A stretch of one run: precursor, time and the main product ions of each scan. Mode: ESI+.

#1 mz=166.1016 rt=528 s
83.059:2 85.078:2 107.058:5 124.037:3 124.086:100 125.071:6 125.088:7 125.107:4 148.087:6 149.069:5

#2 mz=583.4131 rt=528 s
81.030:53 117.089:100 175.139:41 195.970:44 215.148:43 244.166:40 291.216:37 331.947:45 447.301:37 559.860:40

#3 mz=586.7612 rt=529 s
81.029:29 117.090:100 157.126:27 175.132:39 186.122:74 195.972:28 233.174:39 244.169:39 558.009:27 583.388:45

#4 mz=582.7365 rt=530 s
81.031:27 87.047:22 99.082:30 117.089:100 118.094:25 175.129:37 184.889:30 197.114:23 233.174:77 273.185:26

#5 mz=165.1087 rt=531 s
83.060:5 122.063:3 123.088:2 124.087:100 124.116:3 125.075:10 140.085:2 148.085:13 149.053:5 149.083:5

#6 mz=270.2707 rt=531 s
120.081:8 148.090:19 184.886:11 189.118:11 204.990:8 225.109:11 230.140:100 231.134:7 248.965:8 254.246:9

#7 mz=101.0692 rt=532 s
83.085:15 84.085:3 101.070:100

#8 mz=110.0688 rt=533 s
82.065:5 88.004:9 92.050:7 93.046:8 97.011:10 110.070:100

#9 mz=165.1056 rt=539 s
81.041:5 84.047:5 107.061:9 108.065:3 124.051:3 124.086:100 125.087:13 136.972:4 148.089:27 149.090:4

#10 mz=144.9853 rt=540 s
85.040:7 89.900:2 99.968:3 103.956:5 104.047:7 121.965:100 122.971:2 131.960:20 144.983:42

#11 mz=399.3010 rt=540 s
162.999:100 174.010:62 195.972:64 229.107:54 284.808:64 315.042:76 329.163:66 397.112:80 397.265:98 397.300:62

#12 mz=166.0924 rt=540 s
83.061:7 84.044:5 107.065:4 124.086:100 125.079:3 125.098:2 148.087:4 149.081:2

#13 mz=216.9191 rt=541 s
80.947:100 82.944:96 90.977:57 151.086:39 171.936:84 175.111:47 176.123:43 184.084:43 200.126:55 201.071:39

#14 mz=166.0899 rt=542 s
84.044:3 111.074:3 124.086:100 125.082:25 141.064:3 148.088:15 149.086:14 150.067:3 150.988:3 151.008:2

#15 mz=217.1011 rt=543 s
80.945:12 90.976:9 110.064:6 123.092:5 124.086:7 133.074:5 141.900:4 147.076:6 181.067:4 217.105:100

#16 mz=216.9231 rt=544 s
80.932:31 80.947:100 82.944:43 90.982:60 134.077:38 147.090:35 149.122:31 173.089:35 175.092:28 201.102:25

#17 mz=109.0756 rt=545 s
96.001:4 109.074:100

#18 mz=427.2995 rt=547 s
90.976:21 123.042:9 155.965:8 161.052:8 190.901:12 195.130:8 197.112:8 226.954:26 425.216:8 427.304:100

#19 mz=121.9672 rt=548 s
82.069:30 83.060:16 107.048:17 121.966:100

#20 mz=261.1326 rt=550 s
90.974:100 123.115:28 126.027:84 136.087:38 174.079:25 202.134:24 203.154:33 216.110:33 220.862:28 242.141:24

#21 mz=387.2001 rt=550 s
80.946:12 82.946:11 90.976:13 148.009:16 184.884:11 341.196:14 385.178:17 385.255:48 385.303:22 387.195:100

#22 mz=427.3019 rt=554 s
90.976:40 148.984:9 158.948:8 158.971:11 190.877:8 190.904:12 226.951:27 295.148:9 425.228:10 427.301:100

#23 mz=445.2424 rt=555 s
108.997:10 170.038:9 179.067:10 195.973:13 241.042:12 400.239:10 442.941:13 443.291:37 443.333:100 445.237:97

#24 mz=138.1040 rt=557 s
79.020:7 95.057:6 96.081:5 97.075:5 138.101:100

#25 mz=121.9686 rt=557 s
82.047:32 121.966:100

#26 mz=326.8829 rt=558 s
90.977:100 105.002:18 158.964:68 170.030:10 175.034:8 187.027:9 190.021:14 195.971:15 259.998:10 325.167:14

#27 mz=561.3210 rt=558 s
89.058:11 90.976:17 158.964:26 310.307:13 431.872:11 457.272:15 559.345:12 559.386:67 559.511:42 561.321:100

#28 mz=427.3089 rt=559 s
90.978:51 107.965:11 158.961:12 179.069:9 184.887:18 226.952:27 242.855:8 337.901:11 425.208:12 427.304:100

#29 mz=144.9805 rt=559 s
85.039:3 121.965:100 123.962:2 131.960:10 144.982:27

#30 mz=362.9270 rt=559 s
90.977:100 126.027:18 158.937:15 158.964:58 177.108:11 195.101:10 216.026:10 226.950:86 303.097:11 361.147:39

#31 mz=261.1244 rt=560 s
90.978:37 91.866:24 91.983:24 126.025:100 127.091:19 134.097:21 138.097:22 173.003:19 218.154:26 243.106:25

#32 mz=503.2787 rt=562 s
137.092:9 158.968:10 184.977:10 252.871:12 298.969:11 389.908:9 500.233:10 501.343:13 501.363:15 503.283:100

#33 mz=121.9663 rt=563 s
121.962:82 122.063:20 122.096:100

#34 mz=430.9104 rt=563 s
90.976:37 118.973:9 148.051:11 158.963:29 169.034:18 226.953:100 244.762:10 332.051:10 367.074:9 429.286:31

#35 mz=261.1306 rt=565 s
90.976:17 94.064:7 105.072:5 126.027:9 137.102:6 143.070:8 202.106:7 215.999:7 218.050:6 261.131:100

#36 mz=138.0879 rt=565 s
96.077:100 110.070:65 119.061:56 121.073:79 123.078:59

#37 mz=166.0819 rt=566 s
83.061:3 107.064:3 123.090:2 124.087:100 125.073:8 125.086:8 148.087:12 149.084:3

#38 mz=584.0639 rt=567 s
184.888:17 195.974:19 226.947:17 235.963:28 237.120:19 241.822:23 399.945:17 467.918:26 582.367:100 584.065:42

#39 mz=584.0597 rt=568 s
81.031:21 195.973:24 263.958:26 331.944:23 399.929:14 400.936:22 494.904:13 581.277:17 582.365:100 584.063:63

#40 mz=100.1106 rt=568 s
83.086:59 100.111:100

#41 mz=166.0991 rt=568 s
84.045:9 123.092:3 124.056:3 124.087:100 125.084:9 148.084:5 149.102:3 151.004:5 166.097:98

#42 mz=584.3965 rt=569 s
195.968:58 321.919:15 322.220:13 427.914:12 494.897:23 507.915:13 582.366:71 582.507:13 582.873:55 584.399:100

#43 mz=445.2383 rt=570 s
158.967:7 175.959:7 195.975:9 226.928:7 233.025:7 309.025:10 313.040:8 331.945:11 443.335:72 445.240:100

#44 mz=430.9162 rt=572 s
90.975:37 158.965:24 193.071:10 195.980:8 226.952:100 294.935:18 376.238:6 428.306:17 429.218:9 429.284:41

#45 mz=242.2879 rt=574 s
90.975:10 152.964:6 173.103:7 184.090:5 184.888:6 195.967:12 202.902:5 242.287:100

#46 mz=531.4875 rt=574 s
90.977:10 123.042:8 158.965:24 226.952:63 236.966:6 263.957:6 368.954:6 387.003:6 529.361:15 531.487:100

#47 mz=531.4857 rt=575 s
90.977:4 158.965:9 184.891:3 191.014:3 226.950:22 326.876:4 331.938:3 368.957:4 529.329:3 531.488:100

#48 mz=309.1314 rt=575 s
80.945:8 135.104:9 151.018:13 179.065:13 213.982:13 221.112:8 222.082:8 270.280:14 307.191:8 309.127:100

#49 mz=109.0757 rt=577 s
108.055:5 108.079:7 109.075:100 109.101:5

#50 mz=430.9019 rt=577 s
90.977:36 147.005:9 158.964:28 184.882:16 190.016:11 226.953:100 227.963:14 428.301:23 429.172:10 429.285:56

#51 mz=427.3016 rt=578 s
87.972:7 90.977:35 101.069:6 170.031:10 181.084:7 226.952:27 270.115:6 338.216:9 425.217:8 427.303:100

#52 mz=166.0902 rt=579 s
82.031:3 84.046:4 107.062:3 111.054:3 124.086:100 125.073:9 147.087:4 148.084:7 149.081:3 150.063:3

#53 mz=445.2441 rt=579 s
158.964:13 226.951:19 263.958:29 311.012:11 331.941:25 399.929:14 442.359:11 443.250:14 443.330:66 445.238:100

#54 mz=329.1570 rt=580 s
90.976:57 105.002:11 123.039:9 137.058:8 148.083:8 158.964:17 229.106:10 243.013:9 275.160:7 329.155:100

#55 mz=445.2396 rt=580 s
90.977:9 183.061:7 195.967:18 226.947:13 255.129:7 263.953:10 443.260:8 443.292:8 443.336:61 445.240:100

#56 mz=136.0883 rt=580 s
95.071:100

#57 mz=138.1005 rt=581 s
92.049:4 96.068:5 110.064:6 120.056:6 121.039:5 138.101:100

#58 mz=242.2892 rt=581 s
90.974:64 95.082:64 107.965:97 134.075:94 155.067:70 161.083:67 172.968:73 184.895:70 195.966:100 216.012:76

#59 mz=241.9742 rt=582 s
90.977:100 107.965:30 127.148:39 142.122:44 147.121:51 170.977:33 174.022:50 184.898:39 189.127:31 195.974:39

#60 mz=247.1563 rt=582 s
75.988:4 107.056:4 108.083:4 124.086:100 125.086:5 125.111:4 148.084:11 165.111:8 189.057:4 203.100:4

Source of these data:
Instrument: impact
Study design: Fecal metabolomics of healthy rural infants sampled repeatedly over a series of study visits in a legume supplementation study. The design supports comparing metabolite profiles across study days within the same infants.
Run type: blank
Method: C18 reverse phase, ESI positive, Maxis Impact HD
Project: Malawi Legume Study
Keywords: Stool, metabolomics
MassIVE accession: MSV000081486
